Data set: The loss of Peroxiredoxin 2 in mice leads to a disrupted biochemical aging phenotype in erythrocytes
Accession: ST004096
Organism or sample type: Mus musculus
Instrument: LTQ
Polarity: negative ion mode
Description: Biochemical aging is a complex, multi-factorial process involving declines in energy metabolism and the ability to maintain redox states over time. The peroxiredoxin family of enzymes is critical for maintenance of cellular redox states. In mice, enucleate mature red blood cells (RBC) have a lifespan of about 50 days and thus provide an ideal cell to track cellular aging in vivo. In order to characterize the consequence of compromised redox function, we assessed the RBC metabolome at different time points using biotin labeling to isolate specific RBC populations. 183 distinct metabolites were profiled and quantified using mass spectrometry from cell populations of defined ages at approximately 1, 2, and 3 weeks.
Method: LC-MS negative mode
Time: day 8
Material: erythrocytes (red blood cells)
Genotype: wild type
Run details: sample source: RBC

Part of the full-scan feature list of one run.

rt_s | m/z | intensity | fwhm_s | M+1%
269 | 528.3 | 1.6e3 | 5 | -
269 | 468.8 | 1.5e3 | 11 | -
269 | 386.2 | 1.5e3 | 6 | -
269 | 428.8 | 1.4e3 | 5 | -
270 | 357.2 | 4.5e3 | 4 | 31
270 | 435.0 | 2.0e3 | 5 | -
270 | 435.8 | 2.0e3 | 4 | -
270 | 478.2 | 1.9e3 | 4 | -
270 | 332.6 | 1.7e3 | 12 | -
270 | 549.2 | 1.7e3 | 3 | 49
270 | 552.2 | 1.6e3 | 6 | -
270 | 540.4 | 1.5e3 | 1 | -
270 | 443.2 | 1.5e3 | 5 | -
270 | 503.7 | 1.5e3 | 10 | -
270 | 475.7 | 1.5e3 | 9 | -
270 | 336.0 | 1.4e3 | 2 | -
270 | 303.6 | 1.4e3 | 2 | -
270 | 368.5 | 1.3e3 | 6 | -
270 | 356.7 | 6.3e3 | 19 | 22
270 | 456.2 | 2.5e3 | 6 | -
270 | 372.2 | 2.2e3 | 4 | -
270 | 414.3 | 1.7e3 | 4 | -
270 | 466.4 | 1.7e3 | 6 | -
270 | 426.3 | 1.5e3 | 11 | -
270 | 394.6 | 1.4e3 | 18 | -
270 | 410.9 | 1.4e3 | 4 | -
270 | 564.8 | 1.3e3 | 10 | -
270 | 415.4 | 1.3e3 | 5 | -
270 | 491.7 | 1.3e3 | 3 | -
270 | 419.5 | 1.3e3 | 3 | -
271 | 546.0 | 1.9e3 | 4 | -
271 | 432.7 | 1.9e3 | 6 | -
271 | 344.2 | 1.8e3 | 12 | -
271 | 433.7 | 1.8e3 | 7 | -
271 | 412.4 | 1.6e3 | 4 | -
271 | 425.0 | 1.5e3 | 4 | -
271 | 367.8 | 1.4e3 | 4 | -
271 | 614.9 | 1.4e3 | 9 | -
271 | 461.9 | 2.4e3 | 7 | -
271 | 495.6 | 2.0e3 | 5 | -
271 | 384.4 | 1.8e3 | 6 | -
271 | 521.2 | 1.5e3 | 7 | -
271 | 338.3 | 1.5e3 | 3 | -
271 | 466.9 | 1.5e3 | 9 | -
271 | 576.8 | 1.4e3 | 5 | -
272 | 293.2 | 5.8e3 | 2 | -
272 | 441.8 | 2.0e3 | 3 | -
272 | 367.4 | 1.9e3 | 6 | -
272 | 343.3 | 1.8e3 | 11 | -
272 | 628.7 | 1.6e3 | 10 | -
272 | 420.7 | 1.5e3 | 9 | -
272 | 486.7 | 1.5e3 | 3 | -
272 | 376.7 | 1.5e3 | 3 | -
272 | 376.0 | 1.3e3 | 6 | -
272 | 351.1 | 1.8e3 | 2 | -
272 | 413.0 | 1.7e3 | 3 | -
272 | 561.3 | 1.7e3 | 3 | -
272 | 571.1 | 1.7e3 | 5 | -
272 | 431.0 | 1.6e3 | 9 | -
272 | 641.1 | 1.5e3 | 5 | -
272 | 359.8 | 1.5e3 | 4 | -
272 | 408.9 | 1.5e3 | 3 | -
272 | 385.2 | 1.4e3 | 5 | -
272 | 268.2 | 2.6e3 | 3 | -
272 | 272.3 | 2.3e3 | 7 | -
272 | 673.8 | 2.1e3 | 5 | -
272 | 338.6 | 1.9e3 | 10 | -
272 | 381.3 | 1.9e3 | 2 | -
272 | 352.2 | 1.7e3 | 3 | -
272 | 460.4 | 1.6e3 | 4 | -
272 | 616.5 | 1.5e3 | 3 | -
272 | 420.0 | 1.5e3 | 4 | -
272 | 618.8 | 1.4e3 | 3 | -
272 | 404.1 | 1.3e3 | 3 | -
273 | 311.2 | 1.1e4 | 2 | -
273 | 578.0 | 3.1e3 | 5 | -
273 | 419.0 | 3.0e3 | 5 | -
273 | 315.1 | 2.5e3 | 3 | -
273 | 341.2 | 2.1e3 | 2 | -
273 | 625.8 | 1.9e3 | 3 | 39
273 | 426.7 | 1.9e3 | 3 | -
273 | 429.3 | 1.8e3 | 4 | -
273 | 349.2 | 1.8e3 | 3 | -
273 | 579.3 | 1.7e3 | 2 | -
273 | 704.1 | 1.5e3 | 4 | -
273 | 505.8 | 1.5e3 | 5 | -
273 | 477.7 | 1.4e3 | 5 | -
273 | 411.2 | 1.4e3 | 2 | -
273 | 407.3 | 7.9e3 | 3 | 31
273 | 577.5 | 2.6e3 | 3 | -
273 | 439.8 | 2.3e3 | 11 | -
273 | 308.4 | 2.1e3 | 10 | -
273 | 446.2 | 1.9e3 | 5 | -
273 | 375.2 | 1.4e3 | 5 | -
273 | 432.0 | 1.4e3 | 4 | -
273 | 454.1 | 1.4e3 | 6 | -
274 | 174.3 | 1.1e4 | 3 | -
274 | 335.5 | 2.2e3 | 4 | -
274 | 438.6 | 2.1e3 | 5 | -
274 | 468.4 | 1.9e3 | 3 | -
